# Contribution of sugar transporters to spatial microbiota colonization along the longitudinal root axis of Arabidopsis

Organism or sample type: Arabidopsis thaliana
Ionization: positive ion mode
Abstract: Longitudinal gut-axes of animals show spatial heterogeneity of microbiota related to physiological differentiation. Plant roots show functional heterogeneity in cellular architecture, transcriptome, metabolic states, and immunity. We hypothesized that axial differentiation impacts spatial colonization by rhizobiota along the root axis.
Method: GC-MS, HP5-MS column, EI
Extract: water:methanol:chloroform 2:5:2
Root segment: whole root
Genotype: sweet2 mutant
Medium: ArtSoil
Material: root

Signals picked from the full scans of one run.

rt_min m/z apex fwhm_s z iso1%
16.92 133.0 7.7e3 4 - -
16.92 136.0 6.4e3 2 - -
16.92 173.1 6.4e3 2 - -
16.92 163.1 5.4e3 2 - -
16.92 106.0 3.3e3 2 - -
16.92 243.1 3.2e3 3 - -
16.92 171.0 3.1e3 3 - -
16.92 92.0 3.1e3 2 - -
16.92 164.1 3.0e3 2 - -
16.92 177.0 2.8e3 2 - -
16.92 162.0 2.5e3 1 - -
16.92 335.2 1.5e4 1 1 27
16.92 131.0 1.2e4 3 - -
16.92 122.1 8.0e3 2 - -
16.92 119.0 6.5e3 2 - -
16.92 150.1 5.6e3 2 - -
16.92 350.2 3.1e3 2 - -
16.92 161.1 3.1e3 2 - -
16.93 339.3 1.5e4 2 - -
16.94 264.2 3.2e3 2 - -
16.96 337.1 2.6e3 2 - -
16.96 172.0 2.9e3 2 - -
16.97 217.1 2.0e4 2 - -
16.97 103.0 8.2e3 2 1 16
16.97 395.2 3.4e3 2 - -
16.97 219.1 3.2e3 2 - -
16.97 364.2 8.2e3 2 - -
16.97 394.2 6.4e3 2 - -
16.97 262.1 6.3e3 2 - -
16.97 189.0 6.0e3 2 - -
16.97 305.1 6.0e3 2 - -
16.97 393.1 4.8e3 2 - -
16.97 221.0 4.7e3 3 - -
16.97 365.2 3.8e3 2 - -
16.97 202.0 3.7e3 3 - -
16.97 277.1 2.9e3 2 - -
16.97 306.1 2.6e3 2 - -
16.99 357.2 1.9e4 2 1 35
16.99 372.2 2.8e3 2 1 38
17.05 98.1 2.5e4 2 - -
17.05 143.0 2.4e4 2 - -
17.05 134.0 2.3e4 2 - -
17.05 71.1 1.9e4 2 - -
17.05 171.1 1.9e4 2 1 18
17.05 67.1 1.9e4 2 - -
17.05 271.2 1.5e4 2 - -
17.05 84.1 1.4e4 2 - -
17.05 72.1 1.4e4 2 - -
17.05 61.0 1.3e4 2 1 7
17.05 89.0 1.3e4 2 - -
17.05 105.0 1.2e4 2 - -
17.05 99.1 1.1e4 2 - -
17.05 188.1 1.1e4 2 - -
17.05 70.1 1.0e4 2 - -
17.05 112.1 9.7e3 2 - -
17.05 157.0 7.9e3 2 - -
17.05 229.1 7.9e3 2 - -
17.05 199.1 7.4e3 2 - -
17.05 125.1 7.1e3 1 - -
17.05 121.1 6.7e3 2 - -
17.05 213.1 6.5e3 2 - -
17.05 223.2 6.4e3 2 - -
17.05 107.1 6.3e3 2 - -
17.05 96.1 6.2e3 2 - -
17.05 269.2 5.7e3 2 - -
17.05 123.1 4.9e3 2 - -
17.05 139.0 3.8e3 2 - -
17.05 113.0 3.7e3 2 - -
17.05 167.1 3.1e3 2 - -
17.06 81.1 2.3e4 2 - -
17.06 111.1 1.8e4 2 - -
17.06 241.1 1.4e4 2 - -
17.06 85.1 1.3e4 2 - -
17.06 109.1 1.3e4 2 - -
17.06 215.1 1.3e4 2 1 25
17.06 327.3 1.1e4 2 1 28
17.06 135.1 9.3e3 2 1 16
17.06 173.1 8.4e3 2 - -
17.06 311.2 7.6e3 2 1 28
17.06 93.1 7.1e3 2 - -
17.06 355.3 6.9e3 2 - -
17.06 154.1 6.7e3 2 - -
17.06 115.0 6.4e3 2 - -
17.06 82.1 6.2e3 2 - -
17.06 174.0 6.1e3 2 - -
17.06 101.0 6.0e3 2 - -
17.06 283.2 5.8e3 2 - -
17.06 68.1 5.2e3 2 - -
17.06 91.1 5.1e3 2 - -
17.06 339.2 5.0e3 2 - -
17.06 86.0 4.2e3 2 - -
17.06 189.0 4.1e3 5 - -
17.06 210.1 3.9e3 2 - -
17.06 87.0 3.8e3 2 - -
17.06 110.1 3.5e3 2 - -
17.06 168.1 3.5e3 2 - -
17.06 140.0 2.9e3 2 - -
17.06 325.2 2.5e3 2 - -
17.06 273.1 2.9e3 2 - -
17.08 291.1 1.8e4 2 - -
